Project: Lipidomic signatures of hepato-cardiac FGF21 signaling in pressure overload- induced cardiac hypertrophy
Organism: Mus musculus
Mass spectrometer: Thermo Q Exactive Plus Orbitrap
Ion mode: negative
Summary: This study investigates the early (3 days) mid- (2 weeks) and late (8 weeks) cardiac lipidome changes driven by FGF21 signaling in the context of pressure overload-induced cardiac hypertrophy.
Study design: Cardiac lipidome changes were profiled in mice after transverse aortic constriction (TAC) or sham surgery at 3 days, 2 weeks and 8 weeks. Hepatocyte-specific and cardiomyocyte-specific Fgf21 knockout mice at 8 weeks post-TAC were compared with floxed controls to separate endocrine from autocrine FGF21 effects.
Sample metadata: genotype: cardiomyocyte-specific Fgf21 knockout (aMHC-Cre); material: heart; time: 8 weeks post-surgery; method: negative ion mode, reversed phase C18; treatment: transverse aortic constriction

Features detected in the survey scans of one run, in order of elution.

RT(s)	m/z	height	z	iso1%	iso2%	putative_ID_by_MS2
446	158.9742	1.7e6	1	4	-
447	246.8236	6.5e5	-	-	-
447	866.5925	4.6e5	1	58	18	PC 39:5, C47H84NO8P [M+HCOO]-
447	243.8240	4.2e5	-	-	-
447	244.8228	4.1e5	-	-	-
448	158.0810	4.3e5	-	-	-
450	812.5460	7.1e5	1	52	-
450	190.8873	6.1e5	-	-	-
450	339.2003	5.4e5	-	-	-
451	764.5246	3.4e6	1	47	11	PE 38:5, C43H76NO8P [M-H]-
451	748.5299	3.1e6	1	51	11
451	786.5664	2.4e6	1	47	12	C43H81NO9P-
452	859.5881	5.0e5	-	-	-
452	156.8936	5.0e5	-	-	-
453	812.5823	1.2e6	1	52	-	C44H82NO7P [M+HCOO]-
453	200.8580	1.2e6	-	-	-
453	242.9056	5.2e5	-	-	-
454	761.5347	1.1e6	1	42	11	PG 35:1, C41H79O10P [M-H]-
454	243.8992	4.1e5	-	-	-
455	190.8874	6.0e5	-	-	-
457	816.5772	3.3e6	1	51	13	PC 35:2, C43H82NO8P [M+HCOO]-
457	838.5978	1.8e6	1	53	15
457	848.5821	6.6e5	1	47	15
459	156.8936	4.9e5	-	-	-
460	774.5461	5.9e5	-	-	-
461	832.5509	1.6e6	1	50	-
462	854.5928	1.0e6	1	45	13
462	798.5451	5.1e5	-	-	-
462	160.8914	7.4e5	-	-	-
462	799.5493	4.3e5	-	-	-
464	162.8922	1.1e6	-	-	-
464	156.8935	7.3e5	-	-	-
464	164.8942	4.7e5	-	-	-
464	161.8843	4.7e5	-	-	-
464	204.9395	6.5e5	-	-	-
464	187.8877	5.8e5	-	-	-
464	895.5822	4.9e5	-	-	-
464	161.8928	4.6e5	-	-	-
465	878.5923	1.8e8	1	55	16
465	159.8926	8.1e5	-	-	-
465	184.8886	5.4e5	-	-	-
465	158.8918	5.0e5	-	-	-
465	222.8776	4.4e5	-	-	-
465	189.8879	4.1e5	-	-	-
466	818.5716	1.6e6	1	66	18
466	190.8872	8.9e5	-	-	-
466	188.8865	6.1e5	-	-	-
467	868.5643	5.0e5	1	59	41
468	722.5136	3.8e7	1	45	11
468	775.5974	5.5e6	1	45	13	SM 36:1;O2, C41H83N2O6P [M+HCOO]-
468	882.6043	1.0e6	1	14	-
468	788.5812	4.0e5	1	61	-
468	202.9387	4.3e5	-	-	-
469	822.4393	5.7e5	1	60	-
471	904.6082	5.4e5	1	57	25
472	752.5239	2.0e6	1	46	12	PE 37:4, C42H76NO8P [M-H]-
473	748.5293	1.7e7	1	47	11	C43H76NO7P [M-H]-
473	848.4543	4.6e5	1	61	22
475	834.7648	4.6e5	1	72	30
476	760.5292	1.2e6	-	-	-
477	778.5613	3.1e7	1	47	12
477	156.8935	5.9e5	-	-	-
485	156.8935	5.5e5	-	-	-
486	774.5453	2.5e6	1	53	12
487	190.8873	6.9e5	-	-	-
490	698.5136	4.8e6	1	42	9
490	801.6141	3.2e6	1	48	13	SM 38:2;O2, C43H85N2O6P [M+HCOO]-
490	804.5772	5.1e7	1	47	13
490	201.9399	4.1e5	-	-	-
491	744.5565	5.8e5	1	47	15
493	156.8935	5.6e5	-	-	-
494	728.5245	6.7e5	1	40	13	PE 35:2, C40H76NO8P [M-H]-
496	760.5294	5.7e6	1	50	12
496	158.9742	1.6e6	1	5	-
496	750.5453	7.4e5	-	-	-
497	156.8935	4.3e5	-	-	-
499	582.5107	2.6e6	1	40	7
503	854.5921	6.8e7	1	52	15	PC 38:4, C46H84NO8P [M+HCOO]-
504	725.5321	8.0e5	-	-	-
504	794.5708	7.6e5	-	-	-
507	724.5293	1.5e6	-	-	-	C41H76NO7P [M-H]-
509	962.4210	1.0e6	1	55	-
509	906.4606	6.8e5	1	53	-
510	965.4209	1.3e6	-	-	-
510	888.4714	5.0e5	1	53	-
510	968.4203	1.9e6	1	52	60
511	890.4650	9.1e6	1	58	18
511	966.4204	1.7e6	1	81	-
511	964.4188	8.6e5	-	-	-
512	790.5401	3.5e8	1	50	13	PE 40:6, C45H78NO8P [M-H]-
512	880.6081	8.7e6	1	59	17
512	788.5457	1.3e6	1	69	-
512	939.4702	5.7e5	1	55	-
513	816.5556	2.7e6	1	47	16	C47H80NO8P [M-H]-
513	750.5374	4.2e5	-	-	-
518	748.5296	1.6e6	1	65	-
518	690.5088	4.5e5	1	38	9	PE 32:0, C37H74NO8P [M-H]-
520	158.9743	1.5e6	-	-	-
521	608.5268	4.6e5	1	46	-
522	775.5506	1.7e6	1	44	12	PG 36:1, C42H81O10P [M-H]-
525	862.5977	2.1e6	1	55	14
526	204.9396	6.5e5	-	-	-
526	161.8844	4.1e5	1	19	11
527	190.8874	6.9e5	-	-	-
528	830.5933	4.6e7	1	50	14	PC 36:2, C44H84NO8P [M+HCOO]-
528	162.8922	9.4e5	-	-	-
528	159.8926	6.0e5	-	-	-
528	770.5722	4.5e5	1	48	13
528	201.9400	4.3e5	-	-	-
529	156.8936	5.9e5	-	-	-
530	716.5247	2.4e6	-	-	-	PE 34:1, C39H76NO8P [M-H]-
532	717.5280	1.1e6	-	-	-
538	736.5299	6.4e5	1	47	12
541	892.6085	3.0e6	1	55	15	PC 41:6, C49H86NO8P [M+HCOO]-
541	915.4697	5.1e5	1	60	24
545	789.6134	8.8e5	1	50	13	SM 37:1;O2, C42H85N2O6P [M+HCOO]-
545	942.4207	7.8e5	1	84	-
545	766.5404	8.4e7	1	47	13
545	866.4654	4.1e6	1	57	17
545	944.4209	9.9e5	1	42	50
545	938.4219	5.6e5	1	45	54
545	745.6113	4.8e5	-	-	-
547	941.4211	6.4e5	-	-	-
548	180.8584	5.2e5	-	-	-
552	792.5563	8.6e6	1	49	13
554	762.5669	4.7e5	-	-	-
555	804.5563	1.0e6	1	51	-
555	243.8241	4.5e5	-	-	-
555	240.8251	4.4e5	-	-	-
558	864.6140	6.0e5	1	53	19
559	200.8581	1.3e6	-	-	-
559	243.8993	8.2e5	-	-	-
559	246.8238	6.9e5	-	-	-
559	242.9058	5.4e5	-	-	-
559	244.8972	4.8e5	-	-	-
559	244.8229	4.2e5	-	-	-
560	159.8927	5.5e5	-	-	-
562	156.8936	4.9e5	-	-	-
562	906.6247	4.7e5	1	59	23	PC 42:6, C50H88NO8P [M+HCOO]-
563	788.5824	1.7e6	1	47	11
563	818.5928	1.1e6	1	50	11
566	880.6086	2.8e6	1	53	16
569	815.6295	5.1e5	1	56	16	SM 39:2;O2, C44H87N2O6P [M+HCOO]-
569	742.5406	2.1e7	1	46	11
570	842.4653	1.1e6	1	56	16
571	856.6082	2.6e6	1	55	16	PC 38:3, C46H86NO8P [M+HCOO]-
572	764.5825	5.8e5	1	52	-
573	874.4704	6.5e6	1	57	20
573	750.5448	1.9e6	1	51	12
573	949.4260	1.0e6	-	-	-
573	946.4264	9.0e5	-	-	-
573	953.4290	6.9e5	-	-	-
574	774.5454	1.0e8	1	51	13
574	745.6113	7.4e5	-	-	-
574	948.4249	5.1e5	-	-	-
574	890.4654	5.0e5	-	-	-
574	872.4763	4.2e5	1	39	-
575	952.4258	1.6e6	-	-	-
575	950.4259	1.2e6	1	77	-
575	954.4279	6.3e5	1	51	-
578	596.5264	1.1e7	1	36	7
578	613.5164	1.1e6	1	39	7
578	710.5040	6.5e5	1	45	-
578	180.8584	6.2e5	-	-	-
578	780.5547	4.2e5	-	-	-
578	800.5607	2.8e6	1	54	15
578	158.9743	2.1e6	1	4	4
578	923.4745	5.3e5	1	62	-
582	804.5562	6.4e6	1	49	12	PE 41:6, C46H80NO8P [M-H]-
587	790.5981	9.5e5	1	46	13
587	869.6122	7.5e5	1	28	8
589	868.6088	1.4e6	-	-	-	PC 39:4, C47H86NO8P [M+HCOO]-
594	204.9396	5.1e5	-	-	-
595	243.8994	1.7e6	-	-	-
595	242.9058	8.4e5	-	-	-
595	674.5139	5.6e5	1	37	9
596	199.8503	6.0e5	-	-	-
598	245.8947	7.2e5	-	-	-
598	190.8874	6.3e5	-	-	-
598	198.9035	5.2e5	-	-	-
599	244.8971	1.2e6	-	-	-
601	776.5617	1.9e6	1	51	14
602	188.8867	4.6e5	-	-	-
605	200.8581	1.9e6	-	-	-
605	246.8238	1.0e6	-	-	-
605	243.8241	7.4e5	-	-	-
605	336.8564	5.8e5	1	12	37
605	245.8243	4.4e5	-	-	-
606	244.8230	7.1e5	-	-	-
608	240.8251	6.9e5	-	-	-
609	792.5565	1.0e7	1	50	13	PE 40:5, C45H80NO8P [M-H]-
609	201.8582	4.1e5	-	-	-
611	700.5299	3.1e6	1	42	10	C39H76NO7P [M-H]-
613	768.5561	3.1e6	1	44	13	C43H80NO8P [M-H]-
613	242.8234	4.2e5	-	-	-
614	844.6093	9.5e5	1	57	16	PC 37:2, C45H86NO8P [M+HCOO]-
620	750.5456	1.7e7	1	49	12	C43H78NO7P [M-H]-
621	882.6243	1.4e6	1	51	18
624	907.6279	5.5e5	-	-	-
625	190.8874	5.9e5	-	-	-
